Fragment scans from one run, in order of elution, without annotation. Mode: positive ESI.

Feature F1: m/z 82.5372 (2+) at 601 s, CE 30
W (<5%): 59.521; 62.024; 118.035
M (5-20%): 71.530; 100.024
S (>20%): 71.029; 80.034

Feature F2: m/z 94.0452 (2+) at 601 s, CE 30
W (<5%): 62.024; 80.535; 100.024
M (5-20%): 71.530
S (>20%): 71.029; 80.034

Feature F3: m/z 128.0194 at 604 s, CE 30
S (>20%): 59.314; 62.130; 82.065; 121.771; 128.020

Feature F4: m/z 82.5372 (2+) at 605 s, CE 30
W (<5%): 51.628; 71.338; 84.677; 103.912; 121.027; 152.806
M (5-20%): 55.055; 56.050; 71.530; 100.024
S (>20%): 71.029; 80.034

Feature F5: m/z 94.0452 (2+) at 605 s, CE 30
W (<5%): 59.711; 67.054; 68.272; 75.253
M (5-20%): 71.530
S (>20%): 71.029; 80.034

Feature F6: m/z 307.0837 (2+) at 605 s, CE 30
W (<5%): 74.006; 76.022; 85.048; 102.055; 140.017; 142.050; 199.071; 224.054; 232.047; 233.059; 242.563; 245.059; 265.032; 267.055; 269.568; 288.064; 290.055; 484.117
M (5-20%): 131.044; 162.022; 179.049; 209.005; 211.021; 235.021; 243.043; 257.077; 275.567; 298.571; 307.083; 409.083
S (>20%): 76.039; 84.045; 130.050; 177.033; 231.044; 355.074

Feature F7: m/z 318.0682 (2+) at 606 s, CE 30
M (5-20%): 95.060; 102.055; 110.071; 156.077; 211.071; 220.108; 231.042; 254.046; 255.036; 256.130; 264.041; 280.552; 282.109; 287.053; 289.557; 296.072; 300.119; 300.550; 309.556; 328.045; 330.062; 362.036
S (>20%): 76.039; 84.045; 130.050; 181.061; 190.098; 238.119; 253.547; 257.077; 286.552; 318.069; 346.056; 348.071; 380.043; 506.085

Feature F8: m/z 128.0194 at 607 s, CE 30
M (5-20%): 100.076; 110.061
S (>20%): 82.065

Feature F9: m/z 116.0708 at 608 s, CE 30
S (>20%): 70.065; 116.071

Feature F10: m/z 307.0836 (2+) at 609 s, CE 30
W (<5%): 76.022; 85.048; 142.050; 233.059; 242.563; 265.033; 269.568; 288.066
M (5-20%): 131.044; 140.017; 162.022; 179.049; 199.071; 209.005; 211.021; 235.021; 243.043; 257.076; 275.567; 298.571; 307.085; 409.085
S (>20%): 76.039; 84.045; 130.050; 177.033; 231.044; 355.074

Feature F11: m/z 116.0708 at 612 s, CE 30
S (>20%): 70.065; 116.071

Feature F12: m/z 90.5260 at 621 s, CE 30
M (5-20%): 64.167; 72.930
S (>20%): 72.081

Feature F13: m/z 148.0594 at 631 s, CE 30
S (>20%): 55.055; 63.007; 73.084; 84.045; 102.055; 148.059

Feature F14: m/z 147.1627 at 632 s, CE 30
W (<5%): 51.932; 59.069; 76.090; 85.084; 112.112; 114.147
M (5-20%): 76.095; 130.142
S (>20%): 72.081; 73.084; 113.116

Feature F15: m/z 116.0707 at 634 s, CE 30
S (>20%): 70.065; 116.071

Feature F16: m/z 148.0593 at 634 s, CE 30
S (>20%): 73.084; 74.088; 82.066; 84.045; 102.055; 103.038

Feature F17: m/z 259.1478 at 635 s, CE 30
S (>20%): 78.904; 138.915; 164.891; 165.191

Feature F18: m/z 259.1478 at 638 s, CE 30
S (>20%): 53.657; 56.491; 65.567; 79.675; 90.768; 98.570; 188.473; 194.083; 220.007

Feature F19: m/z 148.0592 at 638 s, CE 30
S (>20%): 73.084; 79.008; 84.044; 103.038

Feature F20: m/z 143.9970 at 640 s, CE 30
S (>20%): 87.963; 98.060; 106.946

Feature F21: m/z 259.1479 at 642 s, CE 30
S (>20%): 65.027; 69.896; 105.110; 129.084

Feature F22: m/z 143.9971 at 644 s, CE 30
S (>20%): 79.569; 98.060; 107.143; 131.637

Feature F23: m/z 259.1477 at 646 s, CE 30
S (>20%): 54.453; 57.218; 79.397; 80.258; 85.502; 154.970; 164.180

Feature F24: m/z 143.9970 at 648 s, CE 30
M (5-20%): 70.436
S (>20%): 50.789; 98.060; 99.881; 129.592

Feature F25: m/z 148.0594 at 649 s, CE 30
S (>20%): 58.173; 84.044; 102.055; 148.060

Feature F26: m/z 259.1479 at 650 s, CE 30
S (>20%): 61.646; 154.969; 213.314; 220.118; 220.139

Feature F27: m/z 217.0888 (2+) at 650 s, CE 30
W (<5%): 53.039; 53.524; 54.042; 58.074; 70.984; 72.081; 73.084; 74.684; 75.655; 78.042; 81.959; 105.045; 122.805; 130.050; 141.835; 157.683; 182.196; 202.023; 220.466
M (5-20%): 57.070; 95.049; 96.053; 106.048; 217.088
S (>20%): 142.996; 143.999; 160.022; 161.026

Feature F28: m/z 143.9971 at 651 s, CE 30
S (>20%): 56.025; 91.971; 98.060

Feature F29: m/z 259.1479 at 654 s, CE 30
S (>20%): 54.800; 57.404; 64.415; 65.450; 78.782; 133.159; 146.060; 154.969

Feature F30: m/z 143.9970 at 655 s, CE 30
S (>20%): 56.268; 63.500; 65.156; 73.595; 80.669; 98.060; 105.083; 115.593; 132.306; 139.407

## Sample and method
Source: Arabidopsis thaliana
Acquired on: Thermo Q Exactive HF hybrid Orbitrap
Material: plant tissue
Method: HILIC amide, positive mode
Project: Arabidopsis Nit1 knockout metabolomics
Accession: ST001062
